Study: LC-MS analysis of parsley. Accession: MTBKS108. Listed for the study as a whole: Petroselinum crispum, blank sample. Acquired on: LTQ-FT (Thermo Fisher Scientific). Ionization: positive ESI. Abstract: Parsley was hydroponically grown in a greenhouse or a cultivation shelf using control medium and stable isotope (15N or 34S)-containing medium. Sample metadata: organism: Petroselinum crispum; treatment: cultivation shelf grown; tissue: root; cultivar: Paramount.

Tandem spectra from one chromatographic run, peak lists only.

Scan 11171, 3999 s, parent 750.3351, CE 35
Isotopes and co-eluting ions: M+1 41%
276.216 (5), 379.278 (5), 475.400 (9), 603.460 (100), 604.423 (68), 621.287 (18), 622.467 (8), 732.528 (5), 733.457 (4)

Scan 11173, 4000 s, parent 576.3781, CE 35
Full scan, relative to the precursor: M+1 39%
176.993 (77), 234.235 (4), 248.152 (42), 300.356 (12), 303.156 (5), 305.235 (6), 312.311 (26), 314.364 (5), 329.257 (100), 331.268 (16), 332.292 (5), 383.427 (5), 400.427 (12), 411.213 (5), 465.475 (5), 505.501 (4), 558.475 (14), 561.412 (5)

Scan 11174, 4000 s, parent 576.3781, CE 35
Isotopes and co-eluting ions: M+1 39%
177.068 (95), 178.116 (6), 246.183 (4), 248.095 (36), 249.196 (5), 300.271 (10), 305.260 (5), 312.342 (17), 313.269 (6), 329.344 (100), 330.366 (23), 331.338 (14), 332.244 (5), 400.493 (13), 436.344 (5), 533.773 (4), 558.416 (7), 559.552 (10)

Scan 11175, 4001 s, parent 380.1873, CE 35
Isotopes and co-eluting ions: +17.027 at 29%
122.025 (100), 171.025 (7), 241.243 (6), 259.262 (16), 291.239 (39), 306.371 (11), 308.251 (31), 322.232 (11), 334.214 (15), 339.103 (13), 344.220 (10), 347.342 (6), 351.721 (10), 358.758 (7), 361.253 (63), 362.270 (99), 363.073 (13), 370.675 (19)

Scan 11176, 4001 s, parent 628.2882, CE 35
564.291 (56), 596.226 (100), 610.043 (4)

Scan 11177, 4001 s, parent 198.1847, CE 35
69.057 (54), 71.975 (19), 78.990 (25), 81.003 (59), 82.960 (100), 85.999 (16), 93.053 (49), 95.028 (58), 97.067 (90), 100.009 (37), 107.018 (54), 111.110 (45), 113.965 (36), 121.096 (44), 125.101 (23), 128.117 (36), 180.108 (46), 181.002 (17)

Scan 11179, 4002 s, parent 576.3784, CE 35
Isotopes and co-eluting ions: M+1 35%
177.001 (81), 248.121 (41), 286.346 (6), 300.298 (17), 312.383 (19), 329.410 (100), 330.725 (8), 383.324 (5), 400.392 (15), 465.470 (4), 505.463 (4), 548.349 (4), 558.498 (10), 561.522 (6)

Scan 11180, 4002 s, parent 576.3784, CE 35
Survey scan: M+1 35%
177.055 (81), 178.042 (10), 248.151 (40), 249.078 (6), 286.336 (6), 300.238 (8), 312.267 (17), 313.272 (8), 328.185 (12), 329.332 (100), 330.387 (21), 331.380 (13), 332.395 (4), 401.465 (6), 548.740 (4), 558.635 (7)

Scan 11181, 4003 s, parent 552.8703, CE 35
279.248 (79), 309.310 (13), 374.129 (16), 405.213 (34), 406.287 (14), 423.298 (100), 424.385 (21), 465.429 (17), 477.221 (32), 478.667 (15), 487.596 (29), 507.012 (20), 508.106 (20), 509.257 (17), 520.495 (21), 534.355 (82), 535.399 (59), 543.519 (38)

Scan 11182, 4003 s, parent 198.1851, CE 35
68.953 (55), 78.946 (22), 81.043 (52), 83.018 (100), 86.079 (22), 93.003 (34), 95.020 (48), 97.046 (84), 100.027 (25), 107.062 (54), 111.068 (29), 114.013 (33), 121.100 (47), 128.164 (31), 135.139 (18), 156.131 (19), 180.053 (36), 181.224 (18)

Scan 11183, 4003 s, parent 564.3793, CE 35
177.131 (95), 234.049 (18), 235.185 (10), 248.160 (59), 256.978 (10), 300.244 (32), 314.327 (21), 316.016 (21), 317.279 (100), 371.436 (13), 388.425 (28), 417.311 (32), 424.458 (11), 435.284 (44), 481.437 (11), 489.357 (41), 520.321 (21), 546.426 (34)

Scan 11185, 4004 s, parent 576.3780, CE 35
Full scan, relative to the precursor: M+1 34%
176.983 (91), 178.047 (6), 248.109 (42), 249.172 (6), 258.278 (4), 272.297 (4), 286.249 (8), 300.358 (11), 312.299 (23), 313.289 (6), 314.368 (4), 329.345 (100), 330.338 (22), 331.404 (11), 383.409 (5), 400.440 (14), 558.750 (6)

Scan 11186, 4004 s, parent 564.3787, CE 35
177.101 (100), 234.169 (15), 248.227 (72), 288.330 (27), 300.366 (36), 303.228 (10), 316.273 (13), 386.471 (10), 388.449 (33), 417.383 (21), 424.355 (19), 425.406 (17), 435.426 (27), 481.561 (13), 489.312 (46), 518.532 (15), 546.333 (47), 547.468 (11)

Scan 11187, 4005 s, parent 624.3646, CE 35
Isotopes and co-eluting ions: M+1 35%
177.082 (30), 248.109 (92), 284.345 (16), 361.387 (54), 377.336 (78), 404.253 (53), 420.339 (19), 430.317 (34), 448.351 (28), 458.447 (30), 478.127 (20), 495.336 (97), 509.413 (18), 525.735 (17), 549.359 (37), 580.539 (46), 605.579 (48), 606.464 (100)

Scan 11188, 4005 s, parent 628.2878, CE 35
564.248 (50), 596.127 (100), 609.146 (5), 610.496 (6)

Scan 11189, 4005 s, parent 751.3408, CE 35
379.231 (5), 475.564 (7), 476.298 (5), 508.230 (5), 603.449 (94), 604.383 (100), 621.237 (12), 622.416 (15), 732.549 (4), 733.489 (6)

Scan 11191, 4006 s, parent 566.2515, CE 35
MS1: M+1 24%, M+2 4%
177.021 (15), 273.166 (7), 275.231 (7), 288.221 (9), 306.071 (65), 324.049 (56), 401.283 (14), 404.298 (12), 419.240 (30), 420.336 (8), 437.060 (8), 447.273 (8), 473.261 (7), 491.355 (10), 522.330 (100), 523.409 (32), 548.334 (73), 549.403 (21)

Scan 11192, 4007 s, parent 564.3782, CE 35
177.016 (76), 234.097 (9), 246.273 (7), 248.213 (42), 274.243 (8), 286.281 (6), 288.166 (17), 300.302 (22), 305.350 (8), 316.377 (9), 317.344 (100), 388.450 (22), 417.267 (6), 424.383 (16), 435.216 (11), 481.473 (6), 489.211 (16), 546.427 (14)

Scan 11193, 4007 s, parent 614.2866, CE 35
386.249 (11), 402.222 (17), 454.371 (20), 459.316 (18), 467.333 (26), 469.895 (10), 498.898 (19), 539.336 (11), 540.316 (10), 548.921 (13), 564.387 (29), 565.181 (13), 567.761 (14), 578.029 (19), 581.458 (23), 582.467 (28), 595.359 (89), 596.452 (100)

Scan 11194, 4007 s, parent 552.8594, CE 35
279.289 (52), 377.176 (100), 378.390 (23), 405.332 (34), 406.773 (24), 414.191 (17), 423.383 (74), 477.290 (16), 479.175 (16), 487.811 (37), 491.296 (14), 493.307 (16), 516.318 (17), 517.503 (27), 524.276 (17), 534.434 (86), 535.441 (57), 543.596 (57)

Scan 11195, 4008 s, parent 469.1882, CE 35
233.292 (5), 261.216 (100), 293.254 (4), 450.309 (23), 451.417 (11)

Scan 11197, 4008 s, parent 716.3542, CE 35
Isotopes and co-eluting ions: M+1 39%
409.448 (5), 569.445 (100), 587.368 (10), 641.419 (6)

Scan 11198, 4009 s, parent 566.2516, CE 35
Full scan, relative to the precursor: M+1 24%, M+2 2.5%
177.007 (19), 275.216 (7), 288.110 (12), 306.053 (68), 316.355 (7), 318.343 (7), 324.040 (68), 401.220 (14), 404.251 (9), 419.320 (25), 420.326 (9), 437.122 (8), 473.243 (12), 491.325 (7), 522.384 (100), 523.344 (28), 548.297 (63), 549.305 (23)

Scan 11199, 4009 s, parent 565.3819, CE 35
176.998 (86), 178.090 (13), 246.191 (8), 248.172 (58), 249.256 (7), 271.054 (46), 274.324 (10), 288.355 (17), 300.198 (26), 301.282 (10), 305.171 (12), 316.716 (18), 317.329 (100), 318.365 (20), 388.410 (26), 424.370 (10), 425.341 (8), 433.200 (20)

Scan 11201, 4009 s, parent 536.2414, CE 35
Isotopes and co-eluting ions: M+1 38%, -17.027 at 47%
389.303 (100), 407.119 (9), 461.325 (7)

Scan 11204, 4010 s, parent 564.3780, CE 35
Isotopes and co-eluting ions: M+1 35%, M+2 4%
176.968 (81), 178.145 (10), 246.289 (8), 248.136 (52), 249.223 (7), 271.039 (29), 274.217 (9), 288.276 (23), 300.239 (23), 301.342 (6), 317.356 (100), 318.362 (16), 388.392 (26), 424.366 (16), 425.301 (10), 433.041 (12), 481.434 (9), 546.712 (8)

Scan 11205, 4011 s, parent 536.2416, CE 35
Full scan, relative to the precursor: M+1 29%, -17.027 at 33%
389.277 (100), 407.208 (10), 461.342 (8)

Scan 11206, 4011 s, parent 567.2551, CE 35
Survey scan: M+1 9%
176.978 (18), 274.133 (10), 288.158 (12), 306.049 (65), 317.267 (8), 318.354 (9), 324.023 (54), 401.221 (12), 404.222 (11), 419.257 (27), 420.273 (10), 437.136 (9), 473.296 (10), 491.214 (11), 522.325 (100), 523.407 (35), 548.286 (69), 549.340 (20)

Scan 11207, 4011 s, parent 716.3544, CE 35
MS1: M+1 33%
569.421 (100), 587.318 (10), 641.526 (5)

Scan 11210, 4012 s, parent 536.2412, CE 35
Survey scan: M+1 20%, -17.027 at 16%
389.264 (100), 407.100 (10), 461.287 (8)

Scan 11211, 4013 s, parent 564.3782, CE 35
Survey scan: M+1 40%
177.005 (84), 178.064 (11), 248.275 (47), 249.194 (6), 270.972 (21), 288.317 (21), 300.251 (23), 301.340 (8), 303.335 (6), 316.386 (7), 317.343 (100), 318.384 (22), 388.465 (31), 424.316 (11), 425.269 (8), 433.213 (8), 481.432 (8), 549.467 (6)

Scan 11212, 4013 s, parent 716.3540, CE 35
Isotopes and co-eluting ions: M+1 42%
409.391 (5), 569.426 (100), 587.514 (9), 641.452 (5)

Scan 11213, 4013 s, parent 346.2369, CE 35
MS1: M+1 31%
115.981 (100), 328.375 (5)

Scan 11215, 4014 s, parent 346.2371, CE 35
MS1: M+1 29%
116.038 (100), 328.245 (7)

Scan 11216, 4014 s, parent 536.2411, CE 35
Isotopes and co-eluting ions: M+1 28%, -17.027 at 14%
389.309 (100), 390.260 (81), 407.115 (13), 408.235 (9), 461.215 (8), 462.344 (9)

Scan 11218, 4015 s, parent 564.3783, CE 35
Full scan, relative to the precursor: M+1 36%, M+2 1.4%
176.998 (83), 178.100 (26), 248.150 (33), 249.144 (24), 272.131 (11), 275.316 (13), 287.823 (14), 306.081 (100), 317.271 (52), 318.373 (70), 324.012 (78), 389.396 (20), 401.377 (19), 404.404 (11), 419.436 (20), 425.397 (13), 522.351 (77), 548.295 (84)

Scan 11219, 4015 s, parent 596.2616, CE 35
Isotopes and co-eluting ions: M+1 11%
257.062 (6), 434.750 (5), 435.406 (17), 467.404 (6), 489.213 (7), 521.337 (11), 552.542 (6), 564.161 (100), 577.439 (9), 578.369 (12)

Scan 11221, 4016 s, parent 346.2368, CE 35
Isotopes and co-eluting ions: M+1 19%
115.963 (100), 328.347 (5)

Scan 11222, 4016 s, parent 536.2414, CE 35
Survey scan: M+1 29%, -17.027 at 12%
389.299 (100), 390.367 (70), 407.151 (11), 408.144 (5), 461.278 (6), 462.297 (5)

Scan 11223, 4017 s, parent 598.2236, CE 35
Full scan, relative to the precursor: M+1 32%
291.293 (9), 323.202 (24), 366.319 (6), 451.314 (100), 469.183 (94), 523.378 (18), 565.216 (16), 566.368 (8), 579.496 (7), 580.356 (4)

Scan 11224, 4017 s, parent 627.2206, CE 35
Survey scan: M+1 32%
365.221 (18), 443.359 (66), 460.980 (21), 488.971 (31), 507.279 (24), 562.727 (82), 566.236 (25), 581.683 (34), 582.669 (50), 590.314 (19), 591.228 (36), 593.417 (23), 594.671 (22), 596.405 (25), 608.234 (100), 609.206 (58), 610.335 (43), 618.156 (52)

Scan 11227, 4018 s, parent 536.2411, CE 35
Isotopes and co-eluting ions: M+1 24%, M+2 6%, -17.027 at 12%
389.263 (100), 390.332 (64), 407.118 (14), 408.192 (6), 461.236 (7), 462.264 (6)

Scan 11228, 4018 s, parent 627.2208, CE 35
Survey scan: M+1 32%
406.371 (17), 443.471 (77), 445.359 (33), 461.067 (27), 489.154 (22), 492.591 (19), 521.892 (17), 563.097 (20), 565.289 (16), 576.228 (27), 581.396 (19), 583.655 (19), 584.986 (19), 590.044 (21), 591.513 (30), 595.556 (20), 608.478 (100), 609.418 (57)

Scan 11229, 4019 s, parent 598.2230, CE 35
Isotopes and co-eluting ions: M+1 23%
179.046 (5), 291.272 (10), 323.178 (16), 366.064 (5), 451.292 (97), 469.176 (100), 523.332 (21), 564.674 (4), 565.325 (18), 566.348 (11), 579.388 (7), 580.346 (11)

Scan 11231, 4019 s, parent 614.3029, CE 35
289.132 (17), 307.291 (21), 425.457 (15), 460.832 (9), 467.338 (91), 469.408 (12), 484.864 (10), 540.581 (10), 549.861 (16), 567.115 (11), 569.856 (11), 577.323 (9), 578.292 (25), 579.429 (11), 581.318 (16), 582.359 (36), 595.480 (60), 596.367 (100)

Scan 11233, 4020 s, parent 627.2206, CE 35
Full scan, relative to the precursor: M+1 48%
365.218 (23), 443.368 (79), 458.903 (18), 461.143 (68), 487.975 (29), 488.736 (29), 497.290 (39), 503.534 (16), 552.744 (22), 566.345 (23), 581.084 (46), 591.373 (18), 594.282 (71), 595.589 (21), 608.312 (78), 609.341 (100), 610.120 (24), 618.343 (29)

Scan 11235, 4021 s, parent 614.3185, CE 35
289.297 (14), 307.280 (25), 321.317 (13), 387.463 (14), 402.080 (13), 417.212 (26), 449.255 (16), 453.253 (16), 467.349 (97), 485.310 (33), 521.407 (23), 538.284 (12), 563.441 (13), 568.200 (12), 581.502 (24), 582.277 (58), 595.388 (82), 596.353 (100)

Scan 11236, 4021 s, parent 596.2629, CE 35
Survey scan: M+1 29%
435.310 (11), 564.328 (100), 578.378 (5)

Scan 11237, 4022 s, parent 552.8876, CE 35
377.375 (34), 405.253 (83), 411.688 (11), 423.277 (100), 424.365 (15), 426.913 (12), 478.379 (19), 487.944 (33), 506.343 (10), 508.732 (14), 516.469 (10), 518.562 (19), 519.628 (14), 524.944 (17), 534.434 (70), 535.370 (95), 536.607 (11), 543.310 (16)

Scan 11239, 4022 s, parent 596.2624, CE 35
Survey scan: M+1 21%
435.232 (8), 564.225 (100), 578.377 (10)

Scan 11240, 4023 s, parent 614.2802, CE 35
307.144 (36), 402.106 (16), 426.515 (12), 449.126 (17), 451.443 (11), 467.354 (90), 485.210 (22), 521.167 (16), 542.640 (12), 548.897 (17), 564.353 (24), 578.207 (12), 581.245 (38), 582.297 (53), 584.243 (12), 595.380 (86), 596.415 (100), 605.432 (16)

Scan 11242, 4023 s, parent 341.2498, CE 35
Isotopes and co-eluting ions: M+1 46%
247.238 (6), 323.239 (100)

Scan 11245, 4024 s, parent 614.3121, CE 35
307.218 (19), 439.444 (19), 452.080 (17), 467.295 (70), 533.394 (13), 554.422 (13), 561.676 (14), 564.439 (21), 577.292 (13), 581.335 (16), 582.363 (34), 590.985 (13), 592.067 (13), 595.432 (48), 596.346 (100), 597.406 (12), 599.264 (11), 604.714 (24)

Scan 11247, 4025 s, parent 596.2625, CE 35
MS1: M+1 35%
435.382 (5), 564.268 (100), 565.335 (43), 579.284 (5)

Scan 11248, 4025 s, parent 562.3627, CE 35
176.978 (100), 244.103 (7), 248.141 (29), 272.259 (16), 286.352 (10), 298.330 (11), 314.688 (16), 369.217 (12), 386.389 (14), 411.371 (56), 415.389 (9), 422.488 (6), 479.409 (14), 487.198 (11), 491.945 (6), 493.471 (8), 534.804 (7), 544.326 (32)

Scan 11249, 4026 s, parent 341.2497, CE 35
323.332 (100)

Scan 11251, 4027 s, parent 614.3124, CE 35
307.234 (27), 425.510 (16), 449.300 (16), 452.284 (17), 467.345 (55), 497.675 (16), 533.552 (21), 561.933 (19), 564.345 (30), 577.213 (18), 579.422 (17), 581.531 (33), 582.540 (55), 592.382 (21), 595.244 (78), 596.255 (100), 597.290 (18), 604.813 (26)

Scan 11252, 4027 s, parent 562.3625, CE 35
177.151 (100), 248.191 (33), 272.267 (22), 286.353 (10), 298.243 (11), 315.299 (95), 317.254 (14), 369.399 (11), 411.366 (81), 415.316 (6), 422.378 (10), 437.276 (6), 479.481 (17), 487.470 (9), 520.333 (6), 543.662 (8), 544.484 (24), 547.535 (9)

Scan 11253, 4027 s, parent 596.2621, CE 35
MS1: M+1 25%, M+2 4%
435.194 (5), 564.281 (100), 565.263 (39), 578.333 (6)

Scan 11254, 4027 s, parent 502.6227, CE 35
219.220 (13), 244.218 (14), 260.204 (13), 308.351 (18), 330.224 (16), 350.161 (36), 357.192 (17), 373.307 (78), 388.349 (28), 428.821 (28), 430.010 (25), 461.769 (20), 474.370 (14), 475.426 (27), 484.263 (100), 485.415 (67), 486.304 (23), 492.938 (14)
